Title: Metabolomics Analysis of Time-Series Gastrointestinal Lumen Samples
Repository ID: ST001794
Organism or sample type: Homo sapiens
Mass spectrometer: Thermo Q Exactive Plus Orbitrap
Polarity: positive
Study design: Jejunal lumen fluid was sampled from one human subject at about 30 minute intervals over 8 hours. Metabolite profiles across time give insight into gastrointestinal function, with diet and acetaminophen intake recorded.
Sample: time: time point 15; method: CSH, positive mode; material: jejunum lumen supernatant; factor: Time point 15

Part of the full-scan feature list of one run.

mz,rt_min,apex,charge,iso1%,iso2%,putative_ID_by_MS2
374.3279,2.86,3.0e7,1,24,3,MG 18:1; C21H40O4 [M+NH4]+
743.5636,2.86,1.0e7,1,48,12,
339.2906,2.86,7.9e6,1,21,3,C21H39O3+
738.6086,2.86,6.7e6,1,46,10,
265.2536,2.86,6.2e6,1,18,-,
765.5458,2.86,4.2e6,1,51,11,
742.5668,2.86,2.2e6,-,-,-,
395.2571,2.86,1.5e6,1,23,-,
140.0687,2.86,1.5e6,1,3,-,
737.6127,2.86,1.5e6,-,-,-,
247.2430,2.86,1.0e6,1,20,-,
764.5491,2.86,9.2e5,-,-,-,
554.4220,2.86,8.8e5,2,64,-,
130.1596,2.87,2.7e6,-,-,-,C8H20N+
766.6405,2.89,9.8e5,1,38,13,
431.3858,2.92,1.8e7,1,26,4,
228.1968,2.92,6.5e6,1,14,-,C13H26NO2+
408.3100,2.92,5.6e6,1,22,3,
226.1810,2.92,2.9e6,1,15,-,
473.4331,2.92,2.7e6,1,31,4,
487.4488,2.92,1.9e6,1,30,5,
270.2438,2.92,1.7e6,1,15,-,C16H32NO2+
430.3656,2.92,1.6e6,-,-,-,
250.1788,2.93,1.5e6,1,16,-,
367.2834,2.97,1.6e6,1,23,2,
430.3657,3.04,1.4e6,-,-,-,
250.1788,3.04,1.3e6,1,11,-,
431.3859,3.05,2.0e7,1,26,4,C24H51N2O4+
228.1968,3.05,7.0e6,1,14,-,C13H26NO2+
408.3100,3.05,6.2e6,1,27,4,
244.1918,3.05,3.3e6,1,12,-,C13H26NO3+
473.4332,3.05,2.8e6,1,29,6,
226.1811,3.05,2.2e6,1,13,-,C13H24NO2+
487.4489,3.05,2.1e6,1,31,8,
270.2439,3.05,1.3e6,1,17,-,C16H32NO2+
459.4174,3.05,9.0e5,1,24,-,
367.2833,3.07,3.2e7,1,21,3,
345.3014,3.07,1.0e7,1,23,3,
362.3279,3.07,6.0e6,1,22,3,
711.5775,3.07,3.8e6,1,41,8,
327.2907,3.07,3.4e6,1,20,-,C20H39O3+
714.6087,3.07,3.3e6,1,43,11,
719.5638,3.07,3.1e6,1,42,10,
741.5458,3.07,2.0e6,1,45,11,
742.6399,3.07,1.5e6,1,46,-,
435.2710,3.08,1.1e6,1,24,-,
533.2821,3.11,1.1e7,1,36,8,
214.1025,3.11,9.2e5,-,-,-,
141.0010,3.13,4.7e6,-,-,-,
509.3848,3.13,1.8e6,1,28,5,
226.9523,3.17,8.4e5,-,-,-,
130.1596,3.17,4.6e6,-,-,-,C8H20N+
489.2817,3.19,5.4e6,1,28,-,
284.2959,3.19,4.0e6,1,18,-,
381.3013,3.20,6.1e7,1,25,4,C23H41O4+
474.3149,3.20,2.2e6,1,29,-,
421.2938,3.20,1.9e8,1,26,4,
399.3119,3.20,6.8e6,1,25,4,C23H43O5+
819.5992,3.20,6.4e6,1,55,14,
479.2529,3.20,2.0e6,1,31,33,
483.2648,3.20,9.0e5,1,22,-,
416.3387,3.21,1.2e8,1,26,4,C23H46NO5+
339.2907,3.21,1.2e7,1,22,2,C21H39O3+
437.2680,3.21,3.3e6,1,28,7,
140.0687,3.21,1.3e6,-,-,-,
845.5967,3.21,1.1e6,1,58,21,
149.0239,3.22,3.0e6,-,-,-,C8H5O3+
444.3699,3.23,6.5e6,1,26,3,
500.4327,3.23,1.1e6,1,33,-,
486.4170,3.23,1.0e6,1,29,-,
130.1596,3.25,4.9e6,-,-,-,C8H20N+
436.3438,3.26,1.3e7,-,-,-,
226.9523,3.26,9.3e5,-,-,-,
464.3752,3.26,8.7e5,-,-,-,
478.3910,3.27,4.6e6,1,33,-,
492.4066,3.27,3.6e6,1,33,7,
336.2910,3.27,2.0e6,1,24,-,C21H38NO2+
453.3204,3.28,1.7e6,1,26,-,
327.2283,3.30,7.8e6,1,21,2,
236.0726,3.30,3.4e6,1,10,-,
362.2381,3.30,2.3e6,1,23,-,
603.4685,3.30,1.8e6,1,39,-,
321.2113,3.30,1.3e6,1,24,-,
339.2221,3.30,1.3e6,1,21,-,
186.0588,3.30,5.2e6,1,6,-,
379.3197,3.30,4.3e6,1,22,-,
140.0687,3.30,1.2e6,1,5,-,
304.2623,3.30,1.2e6,1,14,-,
631.4679,3.30,1.1e6,1,38,-,
236.1686,3.30,9.9e5,-,-,-,
381.2990,3.32,8.3e6,1,23,3,
449.2867,3.33,2.7e6,1,25,-,
141.0009,3.46,5.0e6,1,7,-,
149.0238,3.49,1.8e7,1,15,-,C8H5O3+
429.2417,3.50,2.6e6,1,27,-,
391.2856,3.51,1.6e8,1,27,4,
436.3436,3.51,9.2e7,1,30,5,
413.2677,3.51,3.3e7,1,27,4,
478.3908,3.51,3.3e7,1,31,6,C29H52NO4+
149.0239,3.51,3.2e7,1,9,-,C8H5O3+
492.4065,3.51,2.3e7,1,31,6,
803.5465,3.51,1.6e7,1,50,15,
464.3751,3.51,6.3e6,1,30,7,
435.3234,3.51,3.9e6,-,-,-,
279.1601,3.51,3.5e6,1,16,-,
422.3279,3.51,1.7e6,1,27,-,C25H44NO4+
798.5917,3.51,1.2e6,1,55,-,
450.3593,3.51,1.2e6,1,31,-,
167.0344,3.51,1.0e6,-,-,-,
610.4337,3.52,2.9e6,1,40,-,C34H60NO8+
139.1235,3.52,8.5e5,-,-,-,C8H15N2+
371.3170,3.54,5.8e6,1,26,3,Di(2-ethylhexyl) adipate; C22H42O4 [M+H]+
388.3437,3.54,1.5e6,1,25,-,C22H46NO4+
416.3749,3.54,5.4e6,1,24,4,
458.4221,3.54,1.1e6,1,27,-,
472.4380,3.54,8.4e5,1,33,-,
149.0239,3.57,4.0e6,-,-,-,C8H5O3+
636.4626,3.57,2.9e6,1,38,9,C33H67NO8P+
360.3273,3.57,2.5e6,1,26,-,C24H42NO+
781.5794,3.72,8.7e5,1,40,14,
149.0239,3.75,4.7e6,-,-,-,C8H5O3+
393.2916,3.75,9.1e5,1,13,-,
441.3743,3.75,8.6e5,1,33,-,
338.3430,3.76,2.8e7,1,23,2,C22H44NO+
360.3250,3.76,1.4e7,1,25,3,
675.6788,3.76,4.0e6,1,51,15,C44H87N2O2+
697.6609,3.76,1.8e6,1,47,11,C44H86N2NaO2+
383.4009,3.76,1.5e6,1,24,-,
382.3805,3.76,1.1e6,1,22,-,
236.1685,3.76,8.2e5,-,-,-,
140.0687,3.76,8.2e5,-,-,-,
442.4268,3.81,8.2e5,1,32,-,
214.1025,3.82,1.1e6,-,-,-,
740.5255,3.89,6.0e6,1,45,11,
762.5078,3.89,1.2e6,1,38,13,
419.3172,3.91,1.6e6,1,31,3,
441.2992,4.00,1.2e6,1,26,3,
934.6445,4.03,1.1e6,1,73,24,
141.0010,4.04,5.0e6,-,-,-,
939.5997,4.04,2.0e6,1,51,18,
955.5741,4.04,1.2e6,1,59,28,
388.3587,4.09,2.5e6,1,27,-,C26H46NO+
599.4307,4.09,1.7e6,1,37,10,
149.0239,4.14,1.2e6,-,-,-,C8H5O3+
716.5255,4.16,3.8e6,1,44,10,
149.0239,4.20,1.3e6,-,-,-,C8H5O3+
742.5412,4.23,1.9e6,1,42,11,
214.0858,4.33,1.8e6,-,-,-,
149.0239,4.33,1.5e6,-,-,-,
547.3604,4.33,1.3e6,1,31,4,
479.3726,4.34,2.2e7,1,29,5,
474.4173,4.34,7.9e6,1,30,5,DG 24:0; C27H52O5 [M+NH4]+
935.7564,4.34,5.6e6,1,56,18,
439.3798,4.34,3.7e6,1,32,5,C27H51O4+
257.2122,4.34,2.4e6,1,16,-,C15H29O3+
558.5115,4.34,1.4e6,1,34,-,
495.3466,4.34,1.3e6,1,27,3,
544.4958,4.34,1.1e6,1,32,-,
502.4485,4.35,5.2e6,1,31,5,
429.3744,4.37,2.8e6,1,31,5,C29H49O2+
149.0239,4.37,1.8e6,-,-,-,
469.3671,4.38,1.7e6,1,31,-,
214.1010,4.42,8.8e5,1,12,-,
731.5964,4.45,1.8e6,1,56,14,C44H79N2O6+
149.0239,4.45,1.3e6,-,-,-,C8H5O3+
149.0239,4.56,1.3e6,-,-,-,C8H5O3+
714.5696,4.58,3.3e6,1,50,14,C44H76NO6+
731.5962,4.58,1.1e6,1,53,15,C44H79N2O6+
531.4098,4.59,1.4e6,1,30,4,
553.3920,4.59,1.1e6,1,33,8,
149.0239,4.64,1.4e6,-,-,-,C8H5O3+
214.1025,4.68,8.9e5,-,-,-,
149.0239,4.77,1.4e6,-,-,-,C8H5O3+
149.0239,4.86,1.5e6,-,-,-,C8H5O3+
376.3970,4.89,1.3e6,1,32,-,
806.5737,4.90,1.4e6,1,50,20,C46H80NO8P [M+H]+
716.5700,4.91,1.1e7,1,42,11,HexCer 34:1;O3; C40H77NO9 [M+H]+
141.0010,4.91,5.3e6,-,-,-,
738.5520,4.91,4.5e6,1,49,10,
698.5595,4.91,3.4e6,1,44,12,HexCer 34:2;O2; C40H75NO8 [M+H]+
706.5411,4.92,3.1e6,1,42,9,C38H76NO8P [M+H]+
149.0239,4.92,2.0e6,-,-,-,C8H5O3+
399.3636,4.92,1.9e6,1,29,-,
369.3530,4.95,5.2e6,1,30,4,C27H45+
732.5567,4.96,1.5e6,1,45,13,
226.9523,5.02,1.4e6,-,-,-,
505.4470,5.03,1.0e6,1,33,4,
758.5727,5.13,9.4e5,1,51,13,
1456.1607,5.14,1.6e6,1,98,44,
717.5934,5.15,1.0e8,1,46,11,
739.5752,5.15,2.4e7,1,44,10,C40H81N2O6P [M+Na]+
807.5633,5.15,2.5e6,1,50,11,
740.0769,5.15,1.9e6,1,14,-,
179.3949,5.15,1.0e6,-,-,-,
536.1675,5.17,3.8e6,1,41,30,
149.0239,5.18,1.4e6,-,-,-,C8H5O3+
141.0009,5.21,4.9e6,-,-,-,
413.3793,5.21,2.4e6,1,36,-,
149.0239,5.22,1.6e6,-,-,-,C8H5O3+
413.2678,5.23,4.6e6,-,-,-,
214.1026,5.25,9.9e5,-,-,-,
141.0009,5.27,5.1e6,-,-,-,
784.5887,5.31,1.9e6,1,52,14,
430.3821,5.32,2.0e6,1,37,9,
414.2712,5.39,1.2e6,1,15,-,
717.5933,5.43,2.3e6,1,44,15,
744.6013,5.43,1.1e6,1,47,-,C42H82NO9+
141.0009,5.44,5.3e6,1,7,-,
214.1015,5.44,1.2e6,-,-,-,
784.5885,5.44,9.3e5,1,47,16,
397.3843,5.45,7.1e6,1,32,5,
149.0239,5.45,2.2e6,-,-,-,C8H5O3+
226.9523,5.46,1.5e6,-,-,-,
698.5747,5.46,1.1e6,1,43,12,C44H76NO5+
540.5371,5.48,1.1e6,-,-,-,C34H70NO3+
768.5779,5.55,2.2e7,1,46,13,PG 34:0; C40H79O10P [M+NH4]+
734.5722,5.55,4.6e6,1,45,11,
796.6095,5.55,1.9e6,1,54,15,
579.5369,5.56,2.5e7,1,40,9,C37H71O4+
751.5514,5.56,6.0e6,1,45,11,
773.5333,5.57,3.9e6,1,44,12,
492.4423,5.57,2.7e6,1,33,6,C31H58NO3+
149.0239,5.57,2.1e6,-,-,-,C8H5O3+
520.4744,5.57,9.5e5,1,37,-,
760.5881,5.58,2.7e7,1,46,12,C42H82NO8P [M+H]+
1194.8238,5.58,2.7e6,1,85,35,
1222.8528,5.58,1.6e6,1,74,32,
795.5155,5.58,1.1e6,-,-,-,
782.5699,5.60,1.4e6,1,48,15,
158.0276,5.63,1.6e7,-,-,-,
566.4825,5.67,1.0e6,1,37,9,
413.2678,5.71,5.0e6,1,27,-,
560.5036,5.71,3.3e6,1,37,8,
520.5109,5.71,1.1e6,1,32,-,Cer 34:1;O2; C34H67NO3 [M+H-H2O]+
786.6042,5.71,1.1e6,1,58,14,C44H85NO8P+
538.5216,5.71,2.5e6,1,40,7,Cer 34:1;O2; C34H67NO3 [M+H]+
149.0239,5.71,1.5e6,-,-,-,C8H5O3+
610.1868,5.81,1.8e6,1,60,38,
141.0009,5.81,5.4e6,-,-,-,
214.1012,5.81,9.4e5,-,-,-,
214.1016,5.87,1.0e6,-,-,-,
587.3402,5.88,1.7e6,1,44,14,
762.5616,5.88,1.3e6,1,60,16,
776.5774,5.88,1.1e6,1,53,17,
692.4831,5.88,1.0e6,1,43,13,
720.5144,5.88,9.6e5,1,46,-,
537.3970,5.93,1.6e6,1,32,-,
532.4416,5.93,9.1e5,1,32,-,
560.4732,5.95,8.9e5,1,33,-,
226.9523,5.97,1.4e6,-,-,-,
149.0239,5.98,1.4e6,-,-,-,C8H5O3+
214.1010,5.98,1.0e6,-,-,-,
130.1596,6.00,7.3e6,-,-,-,C8H20N+
709.5174,6.05,3.2e7,-,-,-,
737.5490,6.05,5.4e6,1,29,4,
1348.8906,6.05,4.1e6,-,-,-,
694.4980,6.05,1.7e6,-,-,-,
1326.9081,6.05,1.2e6,1,55,-,
187.6368,6.05,1.2e6,-,-,-,
1373.9731,6.05,1.0e6,-,-,-,
1428.0286,6.05,9.5e5,1,44,-,
663.4564,6.05,2.1e8,1,45,12,
680.4827,6.05,1.1e8,1,46,12,
764.5769,6.05,1.0e8,1,54,14,
750.5613,6.05,1.0e8,1,52,14,
778.5928,6.05,6.8e6,1,54,16,
165.8609,6.05,2.2e6,-,-,-,
327.0793,6.05,1.9e6,1,19,-,
170.1175,6.05,1.2e6,-,-,-,
191.1406,6.05,1.1e6,-,-,-,
722.5308,6.05,1.0e6,-,-,-,
166.1118,6.05,9.9e5,-,-,-,
634.5429,6.05,9.2e5,-,-,-,
534.5264,6.06,3.1e6,1,33,-,Cer 35:1;O2; C35H69NO3 [M+H-H2O]+
214.0858,6.06,2.3e6,-,-,-,
1214.9872,6.06,1.0e6,1,79,30,
1342.9321,6.07,1.8e7,1,90,44,
736.5454,6.07,1.0e7,-,-,-,
552.5371,6.07,9.7e6,1,36,8,Cer 35:1;O2; C35H69NO3 [M+H]+
710.5209,6.07,8.1e6,-,-,-,
1370.9632,6.07,7.1e6,1,95,41,
1347.8867,6.07,4.7e6,-,-,-,
1349.8939,6.07,2.1e6,-,-,-,
1413.0105,6.07,2.0e6,1,77,36,
165.8654,6.07,1.5e6,2,12,-,
1325.9050,6.07,1.4e6,-,-,-,
1427.0260,6.07,1.0e6,-,-,-,
607.3935,6.07,9.5e5,1,58,-,
130.1595,6.08,7.0e6,-,-,-,C8H20N+
158.0276,6.09,1.7e7,-,-,-,
708.5142,6.10,6.9e7,-,-,-,
685.4381,6.10,1.4e7,1,42,13,
707.4940,6.10,4.6e6,-,-,-,
721.5097,6.10,2.2e6,-,-,-,
574.5194,6.10,2.0e6,1,44,-,
711.5237,6.10,1.7e6,-,-,-,
1236.9684,6.10,1.2e6,1,104,36,
214.0810,6.12,1.4e6,-,-,-,
214.1024,6.13,1.1e6,-,-,-,
634.5432,6.19,1.8e6,1,45,12,C39H72NO5+
149.0239,6.20,1.4e6,-,-,-,C8H5O3+
149.0239,6.26,1.5e6,-,-,-,C8H5O3+
214.0858,6.36,1.9e6,-,-,-,
720.5566,6.39,7.3e6,1,46,11,PE 34:0; C39H78NO8P [M+H]+
149.0239,6.39,1.6e6,-,-,-,C8H5O3+
742.5387,6.39,1.1e6,1,47,10,
684.2058,6.39,1.0e6,-,-,-,
590.5167,6.46,1.3e6,1,41,11,C37H68NO4+
615.4985,6.46,1.2e6,-,-,-,
595.4721,6.46,9.8e5,1,44,11,
149.0239,6.51,1.7e6,-,-,-,C8H5O3+
643.5210,6.55,9.7e5,-,-,-,
665.5942,6.55,9.3e5,1,23,-,
636.5590,6.57,6.0e6,1,43,-,DG 36:3; C39H70O5 [M+NH4]+
664.5909,6.57,1.8e6,-,-,-,
641.5144,6.58,1.0e7,1,41,-,
149.0240,6.58,1.6e6,-,-,-,C8H5O3+
657.4884,6.58,1.5e6,1,43,13,
840.6575,6.65,8.2e5,1,43,-,
149.0240,6.74,1.4e6,-,-,-,C8H5O3+
214.1009,6.75,9.3e5,-,-,-,
413.2678,6.78,6.0e6,1,30,-,
149.0239,6.78,1.5e6,-,-,-,
789.6190,6.82,2.8e6,1,51,21,
149.0239,6.82,1.5e6,-,-,-,C8H5O3+
805.5926,6.82,8.3e5,1,62,22,
548.5059,6.89,5.0e7,1,38,9,C35H66NO3+
576.5374,6.89,1.4e7,1,41,10,
553.4612,6.89,5.7e6,1,35,-,
475.4163,6.89,3.9e6,1,32,6,
419.3534,6.89,1.5e6,1,27,4,
570.4389,6.89,1.4e6,-,-,-,
131.1629,6.89,8.3e5,-,-,-,
618.5845,6.90,2.0e6,-,-,-,
531.4791,6.90,9.3e5,1,41,-,
604.5688,6.90,8.4e5,1,37,-,
632.6002,6.92,2.4e6,1,42,11,
149.0239,6.92,1.9e6,-,-,-,C8H5O3+
822.6464,6.92,1.3e6,1,58,16,
214.1011,6.92,1.0e6,-,-,-,
800.6645,6.92,8.9e5,1,47,7,
619.5879,6.92,8.3e5,1,26,-,
569.4353,6.93,3.4e6,-,-,-,
149.0239,6.98,1.6e6,-,-,-,C8H5O3+
622.5455,7.01,5.8e6,1,41,9,
617.5901,7.01,2.2e6,-,-,-,
645.6218,7.01,9.1e5,1,35,12,
758.2249,7.01,8.4e5,1,71,56,
617.5142,7.02,2.3e6,1,47,12,
612.5587,7.02,1.0e6,1,38,10,DG 34:1; C37H70O5 [M+NH4]+
131.1631,7.08,9.2e5,-,-,-,
643.5299,7.09,1.3e7,1,43,9,
141.0010,7.09,5.5e6,-,-,-,
666.6063,7.10,5.0e6,1,48,12,
149.0239,7.10,2.3e6,-,-,-,C8H5O3+
659.5040,7.10,1.3e6,-,-,-,
722.6686,7.10,1.3e6,1,51,15,
708.6529,7.10,1.1e6,1,47,15,C44H86NO5+
638.5746,7.11,1.8e7,1,47,11,DG 36:2; C39H72O5 [M+NH4]+
603.5369,7.11,2.0e6,1,49,11,C39H71O4+
339.2906,7.11,1.3e6,1,21,-,
565.5887,7.12,1.2e6,1,43,10,
411.4002,7.15,1.2e6,1,26,3,
214.1025,7.15,1.2e6,1,11,-,
149.0239,7.17,2.7e6,-,-,-,C8H5O3+
436.3437,7.20,6.1e6,1,30,6,
463.4501,7.20,8.8e5,1,30,-,
836.6626,7.24,2.0e6,1,57,15,
868.6886,7.31,1.3e6,1,52,16,C48H95NNaO10+
846.7068,7.31,8.3e5,1,57,19,C48H95NO10 [M+H]+
158.0277,7.36,1.7e7,-,-,-,
214.1005,7.39,1.0e6,-,-,-,
787.6034,7.40,2.4e6,1,57,16,
141.0010,7.44,5.6e6,-,-,-,
871.5773,7.46,3.3e6,1,61,19,
149.0239,7.47,1.8e6,-,-,-,C8H5O3+
149.0239,7.54,1.7e6,-,-,-,C8H5O3+
214.1027,7.55,1.1e6,-,-,-,
850.6783,7.56,2.5e6,1,57,17,
828.6961,7.56,9.1e5,1,52,21,
832.2444,7.60,1.1e6,1,77,62,
619.5300,7.65,1.7e6,1,46,9,
149.0239,7.69,1.6e6,-,-,-,C8H5O3+
645.5458,7.70,1.2e6,1,38,7,
141.0010,7.74,5.0e6,1,8,-,
647.4617,7.75,2.8e6,1,44,12,
149.0239,7.79,1.8e6,-,-,-,C8H5O3+
644.5981,7.79,9.4e5,1,43,10,
619.5085,7.83,1.2e6,1,42,10,
149.0239,7.88,1.6e6,-,-,-,C8H5O3+
158.0277,7.91,1.6e7,-,-,-,
653.5661,8.01,1.3e6,1,48,13,
131.1629,8.04,8.9e5,-,-,-,
149.0239,8.04,2.0e6,-,-,-,C8H5O3+
141.0010,8.09,5.4e6,-,-,-,
906.2635,8.11,1.8e6,1,73,66,
149.0239,8.17,1.7e6,-,-,-,C8H5O3+
158.0277,8.28,1.6e7,-,-,-,
647.5613,8.28,3.4e6,1,43,11,
149.0239,8.28,1.8e6,-,-,-,C8H5O3+
